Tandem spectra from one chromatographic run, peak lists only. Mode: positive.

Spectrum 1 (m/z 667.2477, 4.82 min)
strong (>30%): 667.246 438.175 435.154 230.081
medium (5-30%): 505.196 404.138 276.122 206.081 170.060
weak (<5%): 540.219 473.171 436.162 388.689 388.189 358.682 202.085

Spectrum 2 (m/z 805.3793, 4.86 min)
strong (>30%): 805.379 773.353
medium (5-30%): 527.238
weak (<5%): 745.353 535.412 454.885 376.087 287.054 235.135 140.187 72.934 65.909 58.013

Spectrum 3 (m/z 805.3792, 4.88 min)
strong (>30%): 805.379 773.353
medium (5-30%): 527.234 287.055 195.065 177.054 151.039
weak (<5%): 785.581 745.358 614.095 562.919 351.435 339.106 204.102 165.053 149.059 125.023 120.986

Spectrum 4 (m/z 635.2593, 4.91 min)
strong (>30%): 635.258 575.238 366.133 322.143
medium (5-30%): 617.245 591.270 531.248 515.214 294.148 222.112
weak (<5%): 563.275 471.229 377.164 239.078 207.088 194.081 179.058 122.097

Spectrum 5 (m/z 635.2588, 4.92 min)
strong (>30%): 635.257 575.237 366.132 322.143
medium (5-30%): 617.255 591.270 531.248 294.148 222.112 194.081
weak (<5%): 624.007 344.855 296.131 264.288 239.078 207.089 179.057 166.852

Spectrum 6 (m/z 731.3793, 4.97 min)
strong (>30%): 731.382 699.354
medium (5-30%): 569.257 480.532 449.220 206.081
weak (<5%): 137.944 100.102

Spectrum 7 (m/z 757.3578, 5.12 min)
strong (>30%): 757.358 303.050
medium (5-30%): 680.611 556.679 511.241 321.707 303.197 85.029
weak (<5%): 61.000

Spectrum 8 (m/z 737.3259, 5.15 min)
strong (>30%): 705.300 473.207
medium (5-30%): 737.327 543.250 511.222 445.212 339.170 228.101
weak (<5%): 696.020 441.179 409.147 387.202 361.191 233.956 165.054 68.934

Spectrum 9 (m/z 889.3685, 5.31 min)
strong (>30%): 809.409
medium (5-30%): 889.368 749.388 540.285 224.128
weak (<5%): 613.751 348.013 272.126 267.148 180.028 176.074 63.929

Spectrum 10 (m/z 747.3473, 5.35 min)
strong (>30%): 747.352 120.081
medium (5-30%): 673.275 515.253 511.839 511.223 483.227 441.178 165.054 139.039
weak (<5%): 674.032 585.292 584.715 548.441 504.383 393.835 268.822 234.035

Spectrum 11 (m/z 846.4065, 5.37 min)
strong (>30%): 649.300 404.185
medium (5-30%): 632.276 421.211
weak (<5%): 747.446 577.414 392.185 344.166 305.971 229.096 201.102 178.839 174.974 154.123 123.029

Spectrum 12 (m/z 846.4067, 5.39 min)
strong (>30%): 649.301
medium (5-30%): 828.457 649.401 632.276 421.211 404.185 212.805 168.977
weak (<5%): 270.282 174.909 139.039 73.091

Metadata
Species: Catharanthus roseus
Instrument: Orbitrap Fusion
Sample: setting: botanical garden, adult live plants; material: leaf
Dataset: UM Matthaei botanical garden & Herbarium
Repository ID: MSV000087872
